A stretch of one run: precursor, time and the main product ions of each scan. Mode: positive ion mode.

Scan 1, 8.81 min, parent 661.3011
Mass, Int.
459.2214, 21
460.2194, 18
473.2357, 30
474.2373, 20
487.2499, 22
488.2542, 12
499.2443, 5
515.2430, 67
516.2480, 26
517.2509, 5
517.2767, 5
519.2477, 4
543.2386, 7
547.2697, 18
548.2712, 8
575.2645, 100
576.2755, 37
601.2837, 26
602.2801, 10
659.4273, 5
659.4666, 4
661.3007, 29

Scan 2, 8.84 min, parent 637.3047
Mass, Int.
183.0967, 12
201.1681, 20
204.1913, 15
212.1054, 17
232.2097, 14
233.1361, 13
245.1942, 16
260.9948, 18
271.2172, 14
316.2401, 12
328.1031, 12
337.0201, 31
393.0851, 67
489.3117, 14
575.2730, 13
580.3456, 13
581.2448, 16
585.3707, 14
607.2619, 12
635.2964, 17
635.3878, 16
637.3048, 100

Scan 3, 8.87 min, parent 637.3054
Mass, Int.
211.0961, 41
211.1232, 6
212.0990, 9
213.0984, 8
227.0378, 7
227.1769, 9
229.1226, 7
232.1416, 9
271.2105, 6
283.1052, 6
293.1721, 7
411.3113, 8
427.3353, 6
449.1479, 10
450.1764, 7
469.2905, 7
525.2609, 7
562.4145, 6
581.2454, 11
582.2490, 7
635.4114, 7
637.3022, 100

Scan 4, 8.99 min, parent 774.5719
Mass, Int.
184.0735, 100
206.1978, 17
219.2125, 19
245.2296, 24
257.2252, 18
273.2210, 20
274.2474, 42
275.2433, 18
278.2505, 28
286.2751, 30
289.1835, 16
290.2460, 50
291.2289, 17
307.2447, 15
308.2602, 25
312.2579, 16
337.2767, 21
451.3591, 15
542.4880, 19
694.0186, 30
771.4878, 24
772.4745, 20

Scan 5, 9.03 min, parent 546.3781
Mass, Int.
175.0741, 5
183.0681, 5
187.1125, 5
199.0641, 6
201.0953, 4
209.0845, 15
224.1028, 5
236.0721, 5
237.0697, 5
243.2228, 5
265.1469, 7
276.1088, 4
342.2426, 6
377.1926, 12
432.2390, 12
434.2552, 11
435.2506, 5
489.3163, 11
490.3116, 6
544.3676, 14
544.4174, 8
546.3751, 100

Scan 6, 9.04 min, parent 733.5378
Mass, Int.
184.0771, 68
243.1689, 50
245.1524, 42
258.1535, 33
313.2154, 35
381.2519, 41
397.2703, 40
463.3156, 49
465.3219, 47
481.3287, 50
482.3217, 41
491.3463, 34
531.3665, 34
573.4924, 62
589.5629, 49
617.4508, 38
633.4399, 39
701.5145, 48
713.5360, 34
716.5295, 33
731.5177, 100
733.5425, 79

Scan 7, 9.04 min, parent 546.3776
Mass, Int.
183.0671, 11
203.1040, 5
206.1178, 5
222.1191, 5
234.1001, 5
250.1113, 4
255.1625, 5
262.1123, 5
271.1832, 6
303.0734, 5
363.1167, 5
366.2037, 5
377.1937, 5
432.2360, 14
434.2545, 24
436.2606, 7
437.2215, 7
485.3243, 5
489.3224, 7
490.3166, 8
544.3701, 19
546.3757, 100

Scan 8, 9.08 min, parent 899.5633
Mass, Int.
229.1158, 28
261.1446, 38
295.1342, 35
395.2538, 35
418.2216, 41
463.2773, 28
575.2612, 100
576.2735, 27
605.2452, 78
606.2344, 33
607.2557, 29
623.2539, 36
624.2442, 29
625.2809, 32
660.2967, 29
661.3019, 50
699.4177, 37
853.5062, 33
885.5458, 36
896.4984, 28
897.5849, 35
899.5721, 40

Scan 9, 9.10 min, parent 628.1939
Mass, Int.
207.0305, 17
223.0623, 100
224.0653, 16
225.0444, 35
248.1293, 36
262.1414, 14
266.9991, 29
271.2522, 13
281.0501, 13
285.0069, 38
299.0614, 67
301.0565, 24
303.0171, 16
341.0107, 18
355.0663, 77
356.0725, 71
357.0603, 23
359.0320, 47
360.0325, 14
373.0809, 27
461.3905, 12
463.3025, 35

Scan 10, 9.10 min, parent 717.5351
Mass, Int.
184.0718, 18
199.1661, 9
239.2361, 21
245.1526, 12
254.1113, 10
263.2440, 15
335.1718, 12
362.3091, 10
438.2061, 10
443.2789, 9
463.3119, 13
549.4263, 9
575.5012, 100
576.5057, 25
577.5184, 59
578.5142, 22
683.4950, 9
697.5626, 10
699.5317, 15
700.5518, 10
715.5298, 40
717.5374, 54

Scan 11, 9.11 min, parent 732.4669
Mass, Int.
183.1163, 4
184.0717, 8
288.1593, 6
306.1712, 16
307.1711, 5
311.1024, 5
324.1848, 4
405.1181, 4
449.2970, 4
547.3788, 4
560.3216, 5
563.4047, 3
649.4791, 6
671.4644, 5
672.4446, 30
673.4343, 9
674.4537, 5
699.5034, 5
716.5172, 4
729.5133, 6
730.5197, 4
732.4669, 100

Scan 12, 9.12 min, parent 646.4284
Mass, Int.
182.1144, 5
207.1409, 5
216.0998, 3
216.1408, 4
234.1455, 6
235.1538, 3
260.1259, 4
262.1469, 5
280.1519, 9
281.1565, 4
326.1699, 4
362.1523, 4
391.2081, 5
474.2805, 16
534.3027, 17
535.3143, 3
541.4826, 3
586.4028, 21
587.4182, 11
643.4117, 4
644.4247, 5
646.4332, 100

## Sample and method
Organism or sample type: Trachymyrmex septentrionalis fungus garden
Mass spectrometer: maXis
Sample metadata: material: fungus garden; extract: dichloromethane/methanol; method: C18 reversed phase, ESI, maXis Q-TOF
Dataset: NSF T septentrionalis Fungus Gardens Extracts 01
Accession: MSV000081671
